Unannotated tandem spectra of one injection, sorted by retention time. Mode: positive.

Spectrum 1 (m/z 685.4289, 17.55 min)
TOP [over 60%]: 429.0362 640.3198 666.5958 667.6138 | HIGH [25 to 60%]: 668.3597 | MID [5 to 25%]: 196.0779 210.1383 355.0042 430.0585 431.0341 432.1294 639.4978 641.3878 648.4481 649.7250 668.6468 669.3344 683.4175 | LOW [up to 5%]: 211.1224 341.3442 358.9727 400.1961 543.2906 632.5656 637.2904 649.4666 655.3617 660.2478 662.5067 664.0488 675.4604 676.3083 681.3152

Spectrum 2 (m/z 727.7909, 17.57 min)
TOP [over 60%]: 682.3558 | HIGH [25 to 60%]: 449.2903 683.3275 | MID [5 to 25%]: 210.1790 228.1439 450.3416 684.3542 709.4001 | LOW [up to 5%]: 447.3027 455.2739 473.1573 681.3992 708.4233 725.6560

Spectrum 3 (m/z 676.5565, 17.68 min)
TOP [over 60%]: 336.1879 563.2942 | HIGH [25 to 60%]: 350.1666 549.2664 564.2843 | MID [5 to 25%]: 218.1014 232.1575 337.1705 351.2402 354.1607 393.2673 394.2768 449.2664 463.2403 464.2302 550.3094 565.2578 635.2788 656.3985 657.3910 659.6995 | LOW [up to 5%]: 236.1032 255.0824 281.2750 283.0963 352.1071 395.2321 450.2026 481.2530 551.2422 629.3514 633.0626 654.1893 657.0559 658.2955 658.5663

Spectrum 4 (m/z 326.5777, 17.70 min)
TOP [over 60%]: 187.2242 232.9580 302.7014 303.8217 | HIGH [25 to 60%]: 191.8743 227.0760 234.8344 262.2655 283.0179 299.1088 309.0956 | MID [5 to 25%]: 301.1792 303.2055 312.7003

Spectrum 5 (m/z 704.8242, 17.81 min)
TOP [over 60%]: 350.1706 577.2979 | HIGH [25 to 60%]: 563.4253 578.2825 | MID [5 to 25%]: 232.2121 351.1475 368.1719 477.2646 564.4718 684.6119 | LOW [up to 5%]: 352.1647 478.2555 579.3264 685.3939

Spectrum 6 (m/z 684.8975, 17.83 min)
TOP [over 60%]: 666.6800 | HIGH [25 to 60%]: 667.5854 | MID [5 to 25%]: 210.1429 282.3076 429.0345 640.2800 648.6206 668.5306 | LOW [up to 5%]: 430.0269 630.6304 650.5852 683.3887

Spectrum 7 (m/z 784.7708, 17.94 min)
TOP [over 60%]: 599.4612 736.3674 756.7603 761.6358 766.2223 778.6337 780.4278 782.6891 | HIGH [25 to 60%]: 429.0239 472.1782 482.8274 504.2460 511.2922 517.2731 520.1959 600.5037 646.1483 666.7267 668.4592 716.0215 727.2885 738.3530 742.2405 743.4420 744.3519 745.8747 748.3521 755.1174 759.7616 763.0421 763.8023 764.3537 765.2537 765.5494 773.3668 781.4967

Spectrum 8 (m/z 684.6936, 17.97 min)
TOP [over 60%]: 666.6283 | HIGH [25 to 60%]: 667.6031 | MID [5 to 25%]: 210.1640 228.1157 640.2926 648.5765 668.3218 668.6439 | LOW [up to 5%]: 282.2706 429.0535 555.2675 649.5551 682.3472

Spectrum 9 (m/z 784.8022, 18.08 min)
TOP [over 60%]: 511.2749 | HIGH [25 to 60%]: 476.2097 512.3061 599.3962 685.4022 710.1656 739.2320 743.3511 745.0223 751.4597 753.8972 760.6586 763.5456 766.5038 767.6121 779.8656 | MID [5 to 25%]: 427.1480 429.2130 527.2656 532.3342 578.0540 623.9295 683.4672 690.8968 703.1108 719.2719 722.9282 730.6017 739.6528 742.8074 758.3329 761.2142 761.4858 763.0748 765.1108 784.7925

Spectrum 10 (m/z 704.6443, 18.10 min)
TOP [over 60%]: 350.1387 577.2725 | HIGH [25 to 60%]: 351.1417 477.2956 578.3257 | MID [5 to 25%]: 232.1950 368.1287 478.2895 495.2578 563.4052 564.5215 579.2834 604.5184 685.2224 686.4073 | LOW [up to 5%]: 233.1111 250.1523 352.1545 369.2296 479.2025 590.1180 591.3403 631.2346 660.4312 661.3519 664.1110 667.7690 684.5297 693.4159 702.3458

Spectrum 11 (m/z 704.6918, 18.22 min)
TOP [over 60%]: 350.1652 577.2639 | HIGH [25 to 60%]: 578.2648 | MID [5 to 25%]: 232.1208 351.1729 361.9046 368.1469 477.2699 478.2098 563.5005 564.4601 579.2670 590.1617 613.4634 630.6144 631.2466 631.8837 658.4780 664.1147 681.8337 684.3490 | LOW [up to 5%]: 233.0875 250.0646 299.6935 614.5253 625.9033 630.2015 636.1282 642.5844 652.5381 654.6600 675.9466 680.5078 682.4131 685.2168 701.9505

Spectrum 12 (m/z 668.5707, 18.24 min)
TOP [over 60%]: 210.1480 569.6661 | HIGH [25 to 60%]: 228.1444 567.6928 570.6200 | MID [5 to 25%]: 196.1107 211.1949 214.0899 430.2536 441.2589 455.3884 541.0464 541.2631 567.3989 568.5905 569.2672 588.5579 589.5467 590.2645 591.9207 592.7950 608.7894 613.1799 620.5787 638.5420 641.1965 645.4636 657.8420 658.5477 658.9208 | LOW [up to 5%]: 459.0660 542.3273 591.0065 632.2094 640.0889 650.2629

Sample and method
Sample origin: Fungi
Instrument: amaZon X
Preparation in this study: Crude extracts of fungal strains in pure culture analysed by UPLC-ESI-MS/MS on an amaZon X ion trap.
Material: crude extract of pure fungal culture
Setting: root endosphere isolate
Method: UPLC-ESI-MS/MS, amaZon X
Study: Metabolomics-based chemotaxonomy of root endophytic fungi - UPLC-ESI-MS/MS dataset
